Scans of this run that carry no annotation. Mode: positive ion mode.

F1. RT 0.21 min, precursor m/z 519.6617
96.0522 | 7
116.0710 | 5
127.0398 | 6
138.0541 | 12
158.9971 | 7
177.0105 | 11
177.0692 | 6
192.9854 | 23
195.0218 | 5
204.0851 | 7
206.9521 | 5
232.9701 | 7
260.9628 | 20
261.0229 | 7
261.9688 | 9
267.0451 | 6
283.0151 | 11
290.9757 | 9
298.0906 | 5
308.9980 | 6
350.9988 | 34
352.0054 | 17
365.1031 | 83
366.1130 | 12
381.0767 | 100
382.0780 | 11
383.1006 | 8
388.1200 | 9

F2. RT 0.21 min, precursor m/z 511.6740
305.0856 | 2
347.0943 | 5
349.1053 | 1
365.1049 | 100
366.1100 | 13
367.1093 | 3

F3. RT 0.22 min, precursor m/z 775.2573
177.0126 | 3
189.0122 | 1
207.0238 | 6
225.0355 | 4
267.0448 | 32
268.0509 | 4
327.0649 | 8
328.0663 | 1
365.1051 | 100
366.1080 | 12
367.1114 | 3
381.0794 | 1
382.9627 | 1
387.0871 | 16
388.0952 | 2
433.0922 | 2
489.1166 | 8
490.1180 | 2
511.1581 | 2
549.1373 | 1
609.1619 | 10
610.1614 | 3
611.1619 | 1
657.2252 | 1

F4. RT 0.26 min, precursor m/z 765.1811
365.1052 | 100
366.1089 | 14
367.1094 | 3
423.0646 | 18
424.0670 | 2
425.0640 | 4

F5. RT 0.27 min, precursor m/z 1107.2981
365.1053 | 70
366.1098 | 8
367.1081 | 2
423.0637 | 100
424.0677 | 11
425.0614 | 28
426.0664 | 3
765.1792 | 12
766.1824 | 2
767.1821 | 4

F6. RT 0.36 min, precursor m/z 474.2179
85.0277 | 1
86.0957 | 26
87.1026 | 2
91.0358 | 2
97.0291 | 2
99.0467 | 2
127.0373 | 2
132.1005 | 100
133.1046 | 8
140.9883 | 2
145.0493 | 10
146.0535 | 2
163.0611 | 9
177.0129 | 1
192.9772 | 2
200.0391 | 2
225.1232 | 2
230.0877 | 2
237.0310 | 5
256.9739 | 2
258.1317 | 2
279.0368 | 5
318.9832 | 8
320.9922 | 3
337.0002 | 3
363.1647 | 2
365.1086 | 5
456.0713 | 2

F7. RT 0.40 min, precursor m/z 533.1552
161.0236 | 5
182.0335 | 9
189.0075 | 4
191.0353 | 19
200.0452 | 15
201.0027 | 4
219.0247 | 5
242.0498 | 4
254.0567 | 6
261.0235 | 4
263.0597 | 17
272.0647 | 36
273.0566 | 3
279.0405 | 11
281.0705 | 23
282.0789 | 3
321.0464 | 18
322.0430 | 4
332.0896 | 8
337.1037 | 4
340.9713 | 7
353.0891 | 28
354.0962 | 6
362.0944 | 100
363.0963 | 10
364.0938 | 5
365.1160 | 5
381.0733 | 4

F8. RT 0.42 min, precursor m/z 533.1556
137.0201 | 5
147.0303 | 5
182.0320 | 11
191.0390 | 40
192.0355 | 5
200.0105 | 5
200.0435 | 29
207.0238 | 7
209.0435 | 7
243.0178 | 6
254.0517 | 5
261.0329 | 7
263.0537 | 8
272.0630 | 49
279.0370 | 11
281.0674 | 33
321.0480 | 16
322.0559 | 6
323.0795 | 6
333.0470 | 7
340.9614 | 5
344.0850 | 23
353.0924 | 57
354.0872 | 6
362.0970 | 100
363.0987 | 12
365.1076 | 16
366.0966 | 7

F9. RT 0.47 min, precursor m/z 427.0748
125.0193 | 5
154.9988 | 6
170.9931 | 20
176.9700 | 7
177.0034 | 13
179.0277 | 7
185.0139 | 12
189.0044 | 29
193.0684 | 7
195.0168 | 15
196.9761 | 6
201.0065 | 25
207.0162 | 6
209.0081 | 6
209.9914 | 6
213.0013 | 7
219.0200 | 19
220.0257 | 9
221.1402 | 9
237.0308 | 25
238.0334 | 6
248.0685 | 6
261.0278 | 85
279.0367 | 100
281.0446 | 7
297.0522 | 12
365.1034 | 50
366.1085 | 14

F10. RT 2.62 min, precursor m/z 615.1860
181.0665 | 3
181.1369 | 2
213.1184 | 3
253.1657 | 3
301.0717 | 14
307.0599 | 2
326.0114 | 2
337.1043 | 100
338.1057 | 12
349.0258 | 2
372.9084 | 2
387.9939 | 3
392.1044 | 2
397.0977 | 3
402.7598 | 2
403.8653 | 2
404.0179 | 2
409.0959 | 2
431.7816 | 3
459.1566 | 3
464.0187 | 2
464.6545 | 2
472.9355 | 2
475.2573 | 2
481.0231 | 2
497.3613 | 2
582.9727 | 3
601.9788 | 2

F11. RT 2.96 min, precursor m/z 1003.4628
84.0588 | 9
110.0751 | 10
138.0540 | 25
167.0298 | 14
168.0658 | 24
198.1240 | 21
204.0831 | 19
205.0885 | 9
209.0933 | 13
226.1182 | 100
256.0844 | 9
274.0900 | 23
324.1559 | 13
337.1523 | 10
341.1801 | 60
342.1875 | 11
347.2196 | 12
349.1778 | 13
366.1394 | 24
367.1493 | 11
623.2841 | 12
787.2642 | 9
821.5130 | 8
835.0909 | 9
922.1055 | 13
964.7706 | 13
965.7822 | 11
1003.4677 | 50

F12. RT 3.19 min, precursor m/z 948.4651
116.0729 | 9
126.0538 | 32
138.0532 | 72
139.0563 | 14
144.0637 | 8
167.0317 | 9
168.0635 | 38
186.0747 | 37
204.0865 | 87
205.0870 | 7
214.1566 | 9
226.1158 | 8
239.1097 | 15
256.0826 | 8
274.0890 | 14
366.1391 | 100
367.1491 | 26
367.1714 | 30
448.2293 | 9
480.2553 | 20
481.2451 | 7
608.3711 | 7
643.3190 | 25
644.3158 | 9
817.3862 | 7
840.4351 | 8
898.9714 | 10
919.4172 | 9

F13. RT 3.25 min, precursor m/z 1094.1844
138.0553 | 49
139.0597 | 12
141.0703 | 8
144.0654 | 9
167.0343 | 10
168.0645 | 33
169.0654 | 11
186.0718 | 29
204.0882 | 100
205.0840 | 11
239.1118 | 22
274.0912 | 45
275.0928 | 9
292.0999 | 9
366.1398 | 56
367.1689 | 26
512.1985 | 15
535.1793 | 8
657.2448 | 8
957.8527 | 8
1040.8065 | 8
1056.5625 | 8
1056.6216 | 8
1057.0643 | 9
1057.5652 | 16
1058.0939 | 10
1058.5653 | 7
1090.1110 | 11

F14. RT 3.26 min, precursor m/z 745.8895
129.1011 | 11
168.0618 | 12
179.0941 | 12
204.0859 | 10
212.1040 | 30
228.1337 | 10
233.1323 | 9
237.1339 | 10
240.1295 | 9
241.0784 | 8
247.1093 | 17
299.1406 | 20
300.1321 | 9
304.1105 | 9
334.7072 | 8
388.2043 | 12
391.1751 | 12
403.2341 | 10
408.2032 | 12
436.1960 | 9
552.3008 | 48
552.7999 | 18
571.3505 | 21
665.9970 | 9
668.4061 | 78
669.4113 | 21
738.5154 | 9
745.8875 | 100

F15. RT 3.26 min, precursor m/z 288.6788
86.0953 | 6
93.0719 | 7
108.9577 | 6
110.0712 | 100
114.0939 | 9
116.0711 | 19
116.9967 | 6
126.1239 | 9
136.1070 | 6
138.0658 | 6
150.1003 | 7
151.1196 | 5
155.0946 | 14
160.9484 | 7
166.0650 | 6
167.0230 | 6
174.9831 | 8
178.1328 | 79
179.1359 | 7
181.1074 | 13
206.1288 | 11
223.1538 | 59
224.1003 | 6
224.1608 | 11
242.9480 | 8
247.0917 | 7
251.1507 | 22
279.1185 | 6

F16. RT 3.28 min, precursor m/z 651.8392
120.0774 | 10
129.1008 | 46
139.0870 | 11
147.1112 | 14
173.1291 | 41
182.1271 | 9
187.0680 | 22
199.1110 | 9
200.1438 | 12
201.1321 | 23
209.0921 | 13
213.0887 | 13
226.1202 | 29
233.1251 | 13
240.1322 | 24
258.1053 | 12
261.1512 | 25
329.1420 | 10
333.1555 | 11
337.1024 | 100
338.1233 | 21
357.2136 | 13
457.2457 | 20
504.2511 | 10
540.2710 | 11
586.3222 | 15
647.0782 | 10
651.8319 | 18

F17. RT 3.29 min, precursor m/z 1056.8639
123.0478 | 6
126.0528 | 15
138.0552 | 49
139.0586 | 8
144.0649 | 8
168.0677 | 31
169.0687 | 12
183.1480 | 8
186.0773 | 22
195.1348 | 5
204.0863 | 100
215.0650 | 5
226.1164 | 13
274.0906 | 9
292.1038 | 5
294.1085 | 7
364.2130 | 6
366.1383 | 73
367.1418 | 15
496.2519 | 6
512.1983 | 7
563.2873 | 6
568.3056 | 6
691.3699 | 9
804.4426 | 7
967.4960 | 6
968.5002 | 7
1019.4581 | 5

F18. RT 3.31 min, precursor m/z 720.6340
86.0934 | 9
87.0536 | 4
120.0799 | 9
147.0761 | 22
155.1152 | 6
169.1101 | 5
183.1120 | 8
184.0683 | 8
200.1393 | 13
211.1134 | 6
212.1037 | 6
214.1516 | 6
227.1009 | 9
228.1299 | 14
229.1360 | 4
230.0968 | 4
233.1245 | 5
244.1270 | 100
245.1306 | 18
261.1269 | 12
306.1460 | 5
325.1515 | 5
337.1119 | 6
341.1200 | 5
342.1799 | 13
375.1654 | 5
578.3516 | 4
613.3066 | 5

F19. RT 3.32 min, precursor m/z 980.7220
116.0666 | 8
126.0556 | 15
138.0543 | 53
139.0636 | 10
144.0658 | 8
167.0335 | 11
168.0653 | 51
169.0672 | 15
173.1282 | 12
186.0782 | 27
204.0869 | 100
205.0886 | 15
226.1177 | 8
227.1035 | 7
228.1297 | 10
229.1559 | 12
232.0815 | 16
274.0884 | 58
275.0941 | 10
292.1004 | 12
366.1372 | 58
367.1469 | 7
535.3107 | 9
535.8013 | 7
830.4309 | 8
861.8591 | 7
918.1541 | 10
947.4908 | 14

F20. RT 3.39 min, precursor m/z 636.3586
110.0719 | 87
169.1338 | 37
180.1129 | 26
183.1485 | 78
205.1167 | 33
208.1072 | 57
209.0904 | 34
211.1437 | 51
252.1078 | 90
294.1822 | 58
321.1942 | 27
322.1747 | 45
334.1876 | 31
363.2063 | 66
379.1710 | 38
393.2158 | 48
415.2523 | 29
420.2327 | 100
420.7272 | 31
421.2317 | 28
448.2281 | 87
468.7563 | 45
469.2552 | 30
519.2732 | 39
560.3528 | 28
588.3481 | 62
627.3516 | 46
627.8513 | 26

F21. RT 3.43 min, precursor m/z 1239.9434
85.0277 | 4
126.0528 | 8
138.0531 | 34
167.0322 | 5
168.0642 | 56
186.0764 | 17
197.0449 | 5
204.0871 | 100
228.1121 | 4
252.1078 | 5
256.0845 | 6
274.0899 | 27
275.0978 | 7
292.1004 | 13
299.1672 | 4
341.2201 | 6
366.1387 | 91
367.1457 | 26
368.1392 | 5
407.1688 | 6
448.2318 | 6
512.1951 | 18
569.2072 | 4
676.3774 | 4
763.4101 | 7
804.4161 | 4
1040.2235 | 4
1080.6226 | 4

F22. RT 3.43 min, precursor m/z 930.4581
126.0565 | 10
130.0482 | 8
138.0542 | 47
139.0545 | 9
144.0634 | 13
167.0328 | 11
168.0633 | 33
181.0601 | 7
186.0748 | 46
197.0399 | 13
204.0852 | 100
205.0876 | 18
227.1741 | 12
274.0907 | 63
275.0927 | 7
282.1800 | 11
292.1037 | 39
327.1279 | 10
336.1728 | 7
366.1404 | 47
367.1409 | 13
508.7865 | 7
519.2593 | 7
569.2095 | 7
622.0304 | 9
672.8136 | 7
763.3961 | 8
804.4257 | 7

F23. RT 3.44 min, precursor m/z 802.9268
115.0857 | 4
183.1482 | 9
198.1233 | 10
211.1421 | 3
226.1174 | 61
227.1212 | 8
230.1141 | 9
231.0975 | 7
248.1230 | 8
260.1046 | 3
322.1776 | 4
323.1718 | 4
327.1669 | 11
328.1486 | 10
339.2032 | 4
345.1760 | 100
346.1792 | 19
377.2173 | 7
436.2531 | 7
453.2158 | 4
470.2428 | 4
555.3109 | 4
581.2742 | 6
598.3012 | 7
709.3371 | 6
710.3373 | 3
726.3587 | 6
780.4261 | 5

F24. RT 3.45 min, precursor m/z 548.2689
180.1120 | 75
181.0966 | 46
183.1478 | 26
198.1252 | 24
208.1068 | 97
209.0888 | 42
336.1633 | 30
337.6763 | 26
360.1487 | 26
392.6914 | 36
401.1984 | 33
409.6816 | 50
418.2103 | 65
452.2292 | 33
466.7187 | 43
480.7185 | 54
493.9083 | 28
502.9083 | 25
508.5805 | 37
508.9216 | 27
509.2495 | 44
514.7521 | 29
521.5910 | 32
522.2394 | 44
536.2351 | 25
536.5885 | 28
542.2643 | 100
542.6005 | 47

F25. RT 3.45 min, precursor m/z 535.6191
84.0451 | 10
115.0843 | 8
181.0969 | 9
183.1481 | 15
198.1219 | 14
208.1056 | 9
209.0891 | 12
211.1437 | 14
226.1174 | 100
227.1199 | 9
230.1127 | 12
257.1229 | 7
260.1028 | 11
294.1826 | 10
305.1602 | 7
308.1983 | 7
321.1965 | 8
322.1747 | 15
323.1727 | 9
327.1637 | 12
328.1573 | 7
339.2030 | 14
345.1799 | 17
377.2182 | 13
436.2553 | 14
452.2339 | 10
453.2224 | 10
470.2462 | 13

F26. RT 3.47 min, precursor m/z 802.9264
183.1482 | 7
198.1225 | 14
226.1175 | 62
227.1210 | 8
230.1127 | 12
231.0995 | 6
248.1252 | 9
260.1045 | 4
322.1719 | 4
327.1685 | 11
328.1491 | 10
329.1497 | 4
339.2036 | 5
345.1767 | 100
346.1786 | 16
347.1777 | 4
356.1927 | 3
373.1899 | 4
377.2164 | 6
436.2559 | 6
453.2149 | 6
470.2457 | 6
555.3133 | 4
581.2795 | 6
598.2976 | 5
697.3710 | 3
709.3321 | 7
726.3638 | 7

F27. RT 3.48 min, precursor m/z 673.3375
84.0816 | 12
127.0846 | 7
129.1012 | 44
133.0602 | 13
142.0837 | 8
173.1289 | 22
187.0688 | 6
187.1061 | 100
188.1075 | 8
200.1372 | 12
201.1243 | 14
213.0854 | 14
215.1008 | 24
227.0632 | 6
240.1319 | 19
241.1389 | 6
258.1055 | 9
284.1240 | 22
302.1287 | 9
314.1331 | 8
339.2020 | 7
342.1287 | 14
415.2207 | 11
457.2428 | 10
470.2224 | 18
528.2787 | 8
569.2895 | 8
649.3511 | 7

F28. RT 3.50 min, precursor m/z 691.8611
84.0423 | 20
101.0708 | 43
115.0830 | 12
129.1027 | 26
133.0594 | 34
185.0932 | 27
195.0743 | 16
197.1276 | 15
213.0843 | 35
214.1510 | 12
226.0827 | 16
226.1173 | 40
226.1550 | 57
227.0658 | 34
227.1538 | 18
230.1127 | 25
244.0924 | 25
323.1324 | 24
339.2066 | 13
339.2405 | 21
341.1448 | 100
342.1494 | 17
371.2276 | 12
426.2368 | 20
454.2319 | 27
555.3145 | 41
668.3932 | 26
669.3958 | 18

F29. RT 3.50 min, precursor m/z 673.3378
129.1026 | 34
133.0563 | 18
142.0788 | 13
169.0954 | 13
173.1303 | 26
177.0980 | 14
185.1645 | 15
187.1075 | 100
188.1104 | 11
200.1379 | 42
201.1223 | 31
213.0842 | 23
215.1024 | 38
240.1385 | 28
241.1319 | 14
244.0889 | 19
258.1086 | 12
284.1235 | 17
337.1980 | 10
342.1234 | 19
373.1782 | 14
386.2110 | 16
457.2390 | 20
470.2204 | 21
528.2855 | 12
556.2787 | 11
578.2855 | 12
654.1014 | 10

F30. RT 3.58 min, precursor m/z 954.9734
121.0250 | 5
126.0545 | 8
138.0538 | 54
144.0601 | 4
167.0327 | 12
168.0629 | 51
169.0635 | 4
179.0317 | 6
183.1496 | 5
186.0761 | 22
197.1266 | 4
204.0866 | 100
205.0886 | 4
227.1738 | 5
256.0819 | 8
274.0922 | 57
275.0916 | 12
276.0949 | 4
292.1016 | 31
366.1410 | 44
367.1445 | 8
426.2361 | 5
512.2100 | 6
657.2388 | 5
731.2702 | 4
804.4295 | 6
862.4847 | 4
917.5203 | 8

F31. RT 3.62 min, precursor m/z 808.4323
110.0715 | 28
136.0747 | 34
169.1335 | 42
183.1485 | 54
205.1178 | 71
211.1435 | 46
230.1134 | 37
252.1075 | 40
280.1642 | 70
282.1808 | 40
298.1747 | 30
332.1816 | 32
365.2042 | 39
426.2339 | 28
427.7114 | 46
428.2134 | 29
448.2299 | 51
450.2114 | 29
476.2357 | 69
476.7374 | 31
525.7713 | 33
572.3290 | 49
572.8290 | 32
578.2686 | 60
640.3245 | 28
691.3521 | 100
692.3572 | 30
729.4037 | 49

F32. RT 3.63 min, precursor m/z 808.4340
110.0705 | 29
136.0748 | 58
169.1319 | 55
183.1486 | 79
197.1275 | 39
205.1178 | 56
211.1429 | 60
212.1025 | 34
230.1126 | 36
252.1086 | 48
280.1641 | 78
282.1808 | 43
332.1810 | 44
365.2039 | 34
413.7271 | 33
427.7111 | 49
448.2301 | 55
450.2097 | 32
476.2365 | 63
476.7368 | 38
519.2690 | 28
572.3294 | 39
578.2657 | 78
579.2697 | 29
691.3511 | 100
692.3575 | 51
729.4040 | 48
730.4073 | 28

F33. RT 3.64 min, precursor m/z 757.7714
126.0564 | 16
143.1162 | 13
169.1313 | 17
171.1102 | 26
185.1626 | 18
226.1186 | 100
227.1007 | 22
243.1394 | 19
261.1204 | 11
270.1825 | 27
271.1789 | 15
340.1921 | 15
354.1784 | 43
355.1762 | 13
381.2386 | 14
383.2014 | 32
400.2274 | 20
410.3120 | 12
438.3113 | 26
453.2410 | 19
606.3302 | 20
606.8294 | 18
614.3701 | 16
648.4371 | 22
660.3434 | 74
661.3464 | 28
663.4005 | 25
695.7259 | 14

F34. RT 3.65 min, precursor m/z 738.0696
169.1318 | 54
183.1472 | 29
197.1292 | 24
198.1210 | 19
199.1031 | 14
205.1150 | 16
211.1418 | 100
226.1200 | 82
227.1031 | 28
227.1246 | 26
230.1149 | 16
239.1143 | 36
244.1652 | 98
340.1862 | 45
367.1715 | 28
370.6841 | 17
422.2368 | 16
471.2318 | 16
480.2559 | 50
573.3257 | 14
584.3078 | 16
584.8154 | 15
585.3049 | 19
600.2632 | 26
603.3334 | 15
615.3260 | 14
643.3160 | 51
644.3294 | 21

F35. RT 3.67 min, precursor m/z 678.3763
115.0849 | 23
129.1016 | 47
136.0767 | 14
143.1162 | 63
169.1328 | 49
171.1107 | 97
185.1633 | 15
197.1262 | 22
198.1223 | 31
199.1075 | 23
204.1333 | 28
211.1431 | 10
225.1572 | 17
226.1169 | 83
226.1544 | 32
227.1023 | 73
261.0897 | 26
270.1811 | 100
271.1842 | 10
305.1793 | 12
310.2096 | 23
340.1854 | 37
367.2295 | 11
383.2650 | 17
452.2117 | 20
471.2300 | 18
600.2664 | 26
604.3356 | 23

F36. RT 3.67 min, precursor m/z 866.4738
183.1488 | 15
197.1265 | 19
205.1188 | 14
230.1147 | 12
233.1273 | 34
252.1080 | 17
261.1208 | 57
280.1672 | 16
298.1753 | 20
360.1928 | 22
408.2222 | 9
415.2538 | 23
426.2359 | 17
448.2277 | 13
460.2490 | 9
461.2421 | 12
462.2481 | 13
478.2602 | 13
571.2836 | 11
589.3002 | 24
659.3462 | 28
666.3596 | 9
729.4059 | 16
730.4009 | 12
764.9156 | 14
862.4683 | 15
863.4944 | 10
866.4725 | 100

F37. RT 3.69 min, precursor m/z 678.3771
115.0866 | 31
129.1005 | 72
143.1170 | 61
169.1325 | 70
171.1112 | 91
185.1632 | 16
197.1286 | 29
198.1249 | 35
199.1054 | 37
204.1332 | 29
211.1429 | 19
217.1358 | 18
226.1166 | 95
226.1532 | 39
227.1022 | 79
228.1054 | 15
230.1493 | 14
261.0909 | 26
268.1643 | 21
270.1800 | 100
297.1908 | 15
310.2154 | 23
340.1848 | 50
425.2923 | 15
452.2134 | 16
468.2439 | 17
480.3181 | 15
600.2653 | 16

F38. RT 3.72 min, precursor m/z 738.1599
115.0844 | 20
129.1011 | 15
169.0960 | 60
169.1326 | 16
183.0770 | 25
198.1229 | 28
199.1051 | 20
200.1020 | 40
226.1179 | 73
226.1553 | 14
227.1024 | 60
248.1590 | 18
261.0904 | 14
268.1650 | 100
339.2385 | 22
340.1854 | 29
367.2332 | 71
368.1925 | 14
411.2218 | 15
452.3231 | 17
480.3179 | 43
481.3217 | 14
566.3295 | 19
600.2698 | 20
676.4413 | 14
679.4142 | 23
692.0320 | 18
692.3680 | 21

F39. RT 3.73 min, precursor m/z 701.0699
104.0521 | 19
115.0864 | 30
129.1010 | 42
136.0739 | 18
141.1011 | 21
166.0473 | 17
169.0961 | 68
169.1312 | 37
171.1453 | 20
197.1247 | 23
198.1216 | 29
199.1073 | 48
200.1027 | 54
211.1430 | 28
215.1368 | 26
226.1180 | 100
226.1547 | 36
227.1008 | 87
228.1345 | 17
268.1661 | 88
339.2387 | 29
340.1863 | 56
367.2348 | 70
368.2385 | 23
467.2761 | 19
480.3182 | 41
559.2975 | 25
600.2737 | 22

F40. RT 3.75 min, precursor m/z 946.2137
138.0540 | 58
159.1175 | 20
168.0652 | 46
186.0723 | 28
204.0865 | 100
218.1145 | 59
226.1190 | 91
274.0906 | 91
325.1861 | 35
354.1763 | 87
366.1391 | 87
414.2371 | 96
415.2393 | 21
453.2447 | 58
552.3124 | 26
613.3391 | 19
613.8420 | 25
613.8694 | 22
663.4127 | 38
663.9081 | 22
706.9152 | 31
712.9288 | 31
713.4370 | 19
756.4505 | 19
756.9664 | 21
805.9811 | 25
806.4898 | 29
873.5604 | 24

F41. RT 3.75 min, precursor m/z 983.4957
126.0530 | 11
138.0543 | 42
144.0612 | 8
151.0355 | 7
167.0321 | 6
168.0646 | 63
169.0672 | 7
169.1320 | 5
186.0755 | 46
187.0814 | 10
197.0437 | 13
204.0857 | 100
205.0883 | 16
211.1428 | 9
215.0564 | 5
226.1153 | 7
256.0808 | 10
268.1611 | 8
274.0912 | 83
275.0935 | 13
292.1031 | 26
298.1720 | 5
340.2573 | 6
366.1397 | 73
367.1458 | 15
367.2281 | 10
480.3176 | 9
862.4742 | 6

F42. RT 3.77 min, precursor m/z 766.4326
115.0845 | 24
129.0996 | 42
138.0532 | 30
169.0947 | 37
169.1313 | 44
197.1300 | 37
198.1242 | 61
199.1053 | 35
199.1805 | 24
204.0845 | 31
226.1181 | 100
227.1026 | 63
248.1581 | 19
268.1641 | 70
313.1929 | 23
339.2390 | 21
340.1859 | 43
367.2331 | 65
368.2365 | 25
379.1928 | 19
480.3152 | 49
580.3461 | 38
600.2687 | 31
679.4108 | 50
680.4175 | 31
691.7039 | 24
692.0390 | 52
692.3714 | 39

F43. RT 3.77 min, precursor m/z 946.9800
126.0513 | 16
138.0542 | 72
144.0670 | 20
167.0314 | 11
168.0644 | 67
169.1317 | 11
186.0759 | 54
197.0456 | 17
204.0866 | 100
205.0872 | 13
218.1125 | 12
226.1223 | 11
228.1327 | 12
256.0832 | 14
274.0913 | 68
292.0982 | 25
366.1376 | 82
367.1403 | 15
407.1642 | 15
414.2358 | 16
426.2345 | 13
448.2319 | 19
613.8633 | 14
622.0459 | 14
635.8471 | 10
666.3680 | 11
756.4508 | 13
917.5110 | 13

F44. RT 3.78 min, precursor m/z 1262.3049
126.0537 | 7
138.0537 | 52
167.0381 | 4
168.0642 | 43
179.0477 | 3
186.0739 | 23
197.0455 | 4
204.0868 | 48
274.0890 | 31
275.0961 | 9
292.1017 | 10
293.1059 | 3
337.0967 | 4
366.1383 | 100
367.1446 | 19
368.1449 | 3
407.1656 | 7
448.2278 | 5
569.2141 | 7
657.2359 | 5
666.3559 | 4
731.2719 | 4
862.4823 | 4
1143.6447 | 4
1144.6400 | 3
1149.5161 | 3
1174.6656 | 3
1193.6956 | 3

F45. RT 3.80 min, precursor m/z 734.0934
169.1350 | 24
183.1468 | 38
185.1635 | 69
197.1288 | 29
198.1243 | 19
200.1015 | 54
201.0855 | 51
211.1438 | 31
213.1575 | 62
218.1128 | 44
226.1172 | 64
233.1276 | 23
261.1195 | 16
310.2125 | 36
325.1858 | 32
354.1760 | 100
355.1778 | 24
381.7257 | 15
414.2328 | 50
436.2312 | 18
453.2439 | 87
454.2487 | 19
535.2944 | 17
552.3149 | 37
553.3143 | 15
564.3118 | 31
663.3812 | 29
682.8679 | 18

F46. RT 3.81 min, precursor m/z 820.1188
169.0959 | 62
169.1322 | 32
171.1487 | 39
197.1274 | 24
198.1238 | 22
199.1423 | 57
200.1011 | 45
200.1427 | 17
226.1177 | 100
226.1563 | 14
227.1006 | 40
268.1655 | 91
310.2093 | 24
312.2234 | 19
339.2373 | 17
340.1904 | 20
367.2353 | 58
452.2149 | 15
467.2655 | 16
480.3176 | 34
566.3253 | 18
600.2663 | 19
659.3685 | 50
753.4119 | 36
753.7471 | 23
754.0809 | 19
791.9084 | 24
792.4067 | 23

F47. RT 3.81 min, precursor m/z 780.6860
101.0701 | 19
129.0994 | 20
169.0953 | 44
169.1324 | 29
185.1274 | 25
197.1301 | 17
198.1215 | 20
204.1324 | 13
226.1176 | 100
226.1534 | 21
227.1015 | 49
268.1647 | 45
313.1835 | 32
338.1331 | 16
340.1868 | 51
351.2005 | 15
367.2307 | 44
422.2369 | 15
480.3205 | 21
481.2732 | 17
580.3428 | 29
600.2695 | 27
636.0031 | 14
679.4155 | 38
699.3381 | 13
711.0288 | 20
711.3693 | 38
711.6965 | 15

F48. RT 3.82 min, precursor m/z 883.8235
136.0741 | 64
169.1325 | 92
183.1486 | 83
197.1266 | 76
199.1796 | 82
205.1185 | 95
211.1429 | 78
227.1737 | 83
230.1110 | 55
252.1086 | 77
280.1654 | 90
282.1783 | 62
298.1758 | 55
365.2058 | 71
426.2351 | 57
448.2298 | 89
464.2250 | 46
519.2650 | 58
572.3284 | 92
572.8324 | 54
589.3232 | 64
589.8221 | 47
615.3574 | 46
638.8578 | 53
729.4042 | 95
753.4009 | 50
804.4354 | 52
862.4758 | 100

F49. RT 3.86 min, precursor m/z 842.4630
115.0846 | 10
129.1006 | 5
143.1170 | 31
169.1329 | 19
171.1118 | 72
172.1168 | 6
197.1251 | 17
198.1235 | 24
199.1054 | 6
211.1436 | 9
225.1604 | 12
226.1178 | 60
226.1559 | 7
227.1023 | 17
270.1795 | 100
271.1846 | 18
294.1787 | 6
340.1873 | 15
355.2710 | 9
367.2348 | 5
383.2643 | 13
422.2469 | 6
452.2172 | 6
579.3891 | 6
649.6753 | 7
715.0400 | 7
740.4324 | 7
752.7395 | 6

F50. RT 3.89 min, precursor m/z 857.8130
129.1011 | 22
136.0749 | 17
157.1343 | 22
169.0961 | 56
169.1338 | 27
185.1253 | 33
197.1259 | 22
198.1227 | 27
211.1443 | 21
226.1173 | 100
227.1171 | 23
227.1744 | 23
268.1642 | 91
274.0885 | 16
310.2188 | 20
313.1853 | 55
340.1885 | 29
367.2385 | 59
479.2800 | 19
480.3171 | 27
580.3419 | 24
659.3696 | 41
660.3762 | 17
676.4387 | 18
679.4160 | 19
791.9010 | 20
792.4996 | 17
792.9130 | 23

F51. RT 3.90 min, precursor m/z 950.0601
197.1283 | 7
198.1295 | 7
226.1162 | 19
233.1279 | 35
261.1231 | 100
262.1307 | 9
279.1314 | 17
325.1867 | 8
354.1793 | 22
376.1857 | 64
377.1937 | 17
379.1941 | 7
453.2435 | 16
475.2531 | 17
478.2664 | 9
552.3143 | 15
599.3649 | 7
649.3997 | 14
663.3992 | 24
663.8989 | 17
664.3927 | 8
712.9316 | 20
713.4380 | 19
713.9297 | 8
762.4670 | 35
762.9704 | 17
763.4792 | 11
950.0552 | 38

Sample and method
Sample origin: Homo sapiens
Instrument: maXis
Sample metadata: method: positive ESI, C18 RP-UPLC, maXis Impact, 10 uL injection; extract: methanol-water (4:1); clinical group: healthy; material: breast milk
Repository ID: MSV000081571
